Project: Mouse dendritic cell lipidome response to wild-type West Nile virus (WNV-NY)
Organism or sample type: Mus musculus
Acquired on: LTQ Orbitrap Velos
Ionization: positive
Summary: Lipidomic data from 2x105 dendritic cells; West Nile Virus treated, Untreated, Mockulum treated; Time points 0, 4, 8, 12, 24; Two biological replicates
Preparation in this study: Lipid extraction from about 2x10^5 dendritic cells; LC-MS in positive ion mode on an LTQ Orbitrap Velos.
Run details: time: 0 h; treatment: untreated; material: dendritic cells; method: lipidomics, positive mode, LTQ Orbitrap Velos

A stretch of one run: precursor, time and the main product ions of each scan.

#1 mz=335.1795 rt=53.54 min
205.1008=0.05  213.1364=0.08  215.1525=0.07  223.0269=0.23
243.1544=0.39  271.1904=0.36  277.1082=0.10  279.1268=1.00
281.1583=0.08  305.1397=0.04  317.2985=0.25  335.1830=0.12

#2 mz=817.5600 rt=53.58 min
219.1381=0.12  576.2888=0.90  632.3385=1.00  688.3663=0.23

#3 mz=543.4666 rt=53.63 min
411.3815=0.05  431.4081=0.04  453.4756=0.07  471.4591=0.13
487.3795=0.10  496.3457=0.20  508.4527=0.46  525.5042=1.00
526.4227=0.59

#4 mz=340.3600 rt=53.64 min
111.0934=0.06  123.1176=0.22  124.1364=0.05  150.1828=0.04
250.2217=0.09  267.2975=0.11  268.2944=0.44  270.3305=0.06
272.2827=0.05  283.2514=0.05  284.3521=0.19  285.3542=0.07
286.3099=0.18  303.3545=0.06  304.3408=0.22  322.3658=0.41
323.3549=1.00

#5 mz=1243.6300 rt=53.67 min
509.1169=0.11  621.3888=0.54  622.2853=1.00  623.4280=0.49
655.3783=0.06  704.9462=0.19  1185.5081=0.12  1200.9070=0.08
1215.8716=0.05  1225.9417=0.59

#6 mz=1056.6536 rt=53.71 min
543.4161=0.11  546.6085=0.06  581.6479=0.06  621.4032=1.00
622.6932=0.11  623.3881=0.06  625.5974=0.08  635.5392=0.17
643.3004=0.18  644.3051=0.06  646.5570=0.07  671.0184=0.09
719.4586=0.06  772.0944=0.07  785.9067=0.12  797.8744=0.04
848.4097=0.19  861.5476=0.05  866.6229=0.13  886.8149=0.07
900.2930=0.10  909.8546=0.07  935.5581=0.07  940.6204=0.04
944.5571=0.09  955.8199=0.08  963.3230=0.08  997.1604=0.12
1012.9021=0.06  1022.9956=0.07  1038.6741=0.19

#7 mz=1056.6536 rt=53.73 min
283.2749=0.04  332.2403=0.32  367.4141=0.07  385.1021=0.05
420.7867=0.09  434.4753=0.08  436.4087=0.14  458.0381=0.12
540.0345=0.11  545.4421=0.09  566.2281=0.05  567.0309=0.10
573.6426=0.09  594.5457=0.28  616.2406=0.15  621.4386=1.00
622.9924=0.15  625.7822=0.07  654.7090=0.11  659.7989=0.10
701.7922=0.10  717.7013=0.06  785.9924=0.07  819.8282=0.25
838.5959=0.15  891.7103=0.06  933.9204=0.10  950.1276=0.12
952.0624=0.09  999.7246=0.15  1020.7791=0.11  1021.9073=0.14
1026.6676=0.10  1038.7513=0.29  1039.9762=0.32

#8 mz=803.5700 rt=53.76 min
90.9170=0.05  124.0585=0.04  143.9363=0.06  154.8144=0.05
172.1600=0.04  184.0750=0.14  219.1759=1.00  220.1795=0.76
221.1834=0.11  235.9001=0.05  297.0371=0.04  310.3095=0.05
499.8358=0.04  515.8331=0.05  522.4122=0.05  542.7711=0.04
607.2778=0.05  635.4747=0.05  670.3300=0.04

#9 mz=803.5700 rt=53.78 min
203.1620=0.05  204.2066=0.06  219.1514=1.00  220.1042=0.74
221.1697=0.20  561.5250=0.04  730.5486=0.13  785.9524=0.25
786.5900=0.42

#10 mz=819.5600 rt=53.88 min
163.1130=0.26  164.1164=0.13  184.0748=0.11  219.1761=1.00
220.1795=0.75  221.1825=0.16

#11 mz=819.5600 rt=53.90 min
219.1025=0.07  220.1765=0.07  522.1971=0.04  576.2717=0.18
577.3151=0.68  578.2793=0.77  632.3409=0.15  633.3582=0.67
634.3176=1.00  689.4249=0.11  690.3818=0.26

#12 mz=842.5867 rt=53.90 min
163.1138=0.10  167.0835=0.05  184.0747=0.71  197.1046=0.04
217.1600=0.21  218.1637=0.13  219.1758=0.76  220.1792=0.24
229.9380=0.04  254.0610=0.05  259.1711=0.77  260.1746=0.35
300.7128=0.05  338.2655=0.04  350.1224=0.05  360.1598=0.10
370.4149=0.06  406.2003=1.00  527.9897=0.05  577.2280=0.05
588.1788=0.05  624.3683=0.78

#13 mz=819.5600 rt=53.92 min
219.1436=0.09  220.1485=0.05  522.2090=0.06  576.3076=0.21
577.3418=0.64  578.3153=0.72  632.3727=0.18  633.3875=0.65
634.3395=1.00  689.2831=0.13  690.3949=0.29

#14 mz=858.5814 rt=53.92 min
126.0743=0.06  126.8792=0.05  133.0878=0.06  145.1498=0.04
153.0504=0.06  180.1102=0.05  184.0748=0.63  186.2195=0.05
196.9674=0.05  219.1743=0.08  236.7289=0.05  260.0547=0.05
311.3011=0.08  329.9730=0.05  337.2023=0.05  369.1844=0.31
370.1885=0.18  373.1567=0.05  409.0445=0.06  690.3167=0.13
702.0134=0.04  745.3701=0.18  746.3736=0.59  801.4320=0.08
802.4357=1.00

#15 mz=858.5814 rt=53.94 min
307.3755=0.05  746.2985=0.04  799.7759=0.06  800.5223=0.05
801.5034=0.29  802.4889=1.00  803.5300=0.10  823.7330=0.10
840.1592=0.07  840.8997=0.08  841.7627=0.06

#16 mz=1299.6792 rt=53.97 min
440.2792=0.34  447.3090=0.52  583.7017=0.38  599.3039=0.75
660.4375=0.29  679.6927=0.45  708.2884=0.46  813.5970=0.29
846.5936=0.80  993.6077=0.17  1015.4144=0.30  1062.9050=0.38
1081.4415=0.57  1150.4442=0.54  1202.0017=1.00  1224.7655=0.31
1226.0295=0.82  1240.0234=0.30  1267.7831=0.49  1283.8844=0.73

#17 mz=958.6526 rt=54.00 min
233.8378=0.18  241.1353=0.08  287.1919=0.07  311.3475=0.08
483.4749=0.35  509.2952=0.05  548.4286=0.12  565.2380=0.12
572.5870=0.06  601.5114=0.17  621.3163=1.00  631.6505=0.04
648.9965=0.23  659.8096=0.05  676.0576=0.14  676.7672=0.10
677.6659=0.12  681.1992=0.10  685.3488=0.06  687.2531=0.06
705.4718=0.04  720.3654=0.06  722.7501=0.09  730.9092=0.09
739.4862=0.06  748.3940=0.13  752.3601=0.13  759.7510=0.07
849.3938=0.07  854.8855=0.08  860.7246=0.08  870.5790=0.04
900.7343=0.18  902.4971=0.11  940.8900=0.56  941.7610=0.47

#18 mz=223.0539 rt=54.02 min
141.1090=0.12  143.0847=0.12  147.1509=0.07  149.1588=0.05
159.0387=0.24  177.1168=0.16  182.9779=0.16  193.0263=0.04
194.9637=0.04  205.0681=1.00  205.7776=0.06  207.0584=0.05

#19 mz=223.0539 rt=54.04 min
141.1208=0.11  143.1111=0.07  159.1380=0.27  177.1344=0.17
183.0819=0.05  195.0980=0.05  205.0240=1.00  207.0163=0.06

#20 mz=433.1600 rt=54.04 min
98.9851=0.01  147.1181=0.04  149.0247=0.03  163.0170=0.01
189.1655=0.01  215.1448=0.01  223.0537=0.02  226.9889=0.01
244.9996=0.11  279.1168=0.02  321.0315=0.06  377.0949=0.13
433.1578=1.00

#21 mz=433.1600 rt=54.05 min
223.0448=0.05  244.9883=0.08  279.1074=0.15  293.1782=0.04
321.0515=0.18  377.1266=1.00

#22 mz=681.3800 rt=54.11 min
616.3525=0.05  621.6775=0.17  622.3694=1.00  625.4679=0.11
628.3748=0.05  646.3394=0.08  663.5573=0.09  672.9551=0.04

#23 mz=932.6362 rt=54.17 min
195.1557=0.23  261.0974=0.35  283.2555=0.32  311.1281=0.48
354.1834=0.21  424.4625=0.25  496.3140=0.32  499.3141=0.38
500.7268=0.33  540.3633=0.31  549.5933=0.18  596.2766=0.35
621.3785=0.61  622.4385=0.28  623.2734=0.20  633.8903=0.23
635.6608=0.53  655.5386=0.26  662.4997=0.21  667.2040=0.27
689.7871=0.25  700.8628=0.31  708.4447=0.80  710.1863=0.28
737.2599=0.28  770.4249=0.19  785.7141=0.33  858.6820=0.39
873.5129=0.59  876.1965=0.31  888.1682=0.93  894.4756=0.53
897.5891=0.45  914.7704=0.32  915.5883=1.00  917.1180=0.42

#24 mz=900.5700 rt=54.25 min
244.0518=0.26  261.1071=0.10  338.6804=0.12  343.0659=0.15
412.1203=0.23  503.4031=0.34  512.5128=0.29  520.4443=0.39
566.4645=0.10  588.4553=0.54  591.5544=0.15  603.5315=0.50
604.6178=0.28  621.4637=0.82  622.4413=0.75  623.4319=0.91
630.8215=0.30  644.6337=0.24  648.5056=0.09  682.4308=0.11
691.5365=0.13  706.4867=0.07  712.8556=0.17  725.6117=0.07
772.6180=0.22  781.6743=0.46  798.6288=0.13  815.7695=0.33
842.6940=0.31  844.4713=0.58  852.7965=0.17  855.6510=0.29
856.4751=0.20  882.7239=0.95  883.7120=1.00

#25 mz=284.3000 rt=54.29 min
158.1857=0.05  249.2566=0.56  266.2562=0.27  267.2806=1.00

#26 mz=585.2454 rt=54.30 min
211.1816=0.17  340.0918=0.16  568.1678=1.00

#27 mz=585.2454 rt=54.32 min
211.1638=0.20  340.0480=0.15  568.1912=1.00

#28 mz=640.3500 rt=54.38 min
433.1962=0.09  434.1526=0.15  584.2885=0.19  622.4898=0.14
623.3833=1.00

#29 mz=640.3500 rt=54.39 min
388.2080=0.04  433.2142=0.10  434.1397=0.11  584.3039=0.15
622.4254=0.08  623.3647=1.00

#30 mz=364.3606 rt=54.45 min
100.1108=1.00  329.3087=0.06  346.3024=0.12  347.3260=0.19

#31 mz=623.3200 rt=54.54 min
147.1180=0.03  148.1214=0.02  189.1649=0.01  190.1684=0.01
244.9995=0.02  295.1124=0.01  296.1153=0.01  377.0952=0.02
378.0971=0.03  379.0984=0.01  433.1576=0.13  434.1606=0.22
435.1631=0.11  566.2568=0.01  623.3221=1.00

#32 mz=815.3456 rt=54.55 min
116.9689=0.33  184.0748=0.55  185.0785=0.04  195.0376=1.00

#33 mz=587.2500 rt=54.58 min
211.2225=0.14  213.1638=0.04  340.0953=0.05  342.0643=0.09
515.3859=0.08  568.7365=0.08  570.1779=1.00

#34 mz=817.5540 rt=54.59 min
116.9691=0.05  163.1130=0.36  184.0746=0.10  185.0753=0.05
195.0378=0.12  196.0415=0.08  219.1759=1.00  364.1899=0.04
453.1012=0.06  509.1748=0.06

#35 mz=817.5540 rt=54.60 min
576.3727=0.06  632.2736=0.10  688.4077=1.00  744.3623=0.51
800.6412=0.05

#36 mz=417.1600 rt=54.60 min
117.0110=0.40  147.0218=0.09  147.1180=0.04  165.0325=0.10
210.9936=0.03  229.0043=0.07  305.0361=0.04  331.0886=0.05
361.0995=0.22  387.1516=0.06  417.1623=1.00

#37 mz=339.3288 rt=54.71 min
95.0864=0.59  97.1021=0.37  109.1022=0.42  111.1179=0.20
123.1179=0.27  125.1336=0.05  135.1177=0.03  137.1336=0.16
151.1494=0.05  247.2439=0.03  249.2601=0.09  265.2547=0.03
267.2706=0.42  285.2814=0.70  339.3261=1.00

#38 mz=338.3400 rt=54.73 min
111.1086=0.08  123.1530=0.07  125.1125=0.04  139.0761=0.04
181.2238=0.04  198.1302=0.04  226.2885=0.08  247.2745=0.08
249.3099=0.09  265.2990=0.12  267.2436=0.58  268.2509=0.05
285.3093=1.00  303.3202=0.42  321.3365=0.84

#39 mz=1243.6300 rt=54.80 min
389.1426=0.41  622.4696=0.60  827.6299=0.21  857.6387=0.48
883.5791=0.13  984.7650=1.00  1080.5968=0.35  1090.8699=0.31
1126.1102=0.34  1155.5105=0.30  1158.6371=0.74  1199.8582=0.87
1207.6910=0.36  1225.2334=0.79

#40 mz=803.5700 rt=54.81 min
160.8042=0.05  184.0749=0.15  219.1762=1.00  220.1797=0.82
221.1825=0.13  283.2952=0.05  347.4311=0.05  364.4473=0.05
386.9632=0.04  406.1882=0.04  477.3474=0.05  509.1716=0.06
593.3362=0.04  627.5069=0.04  700.0765=0.05
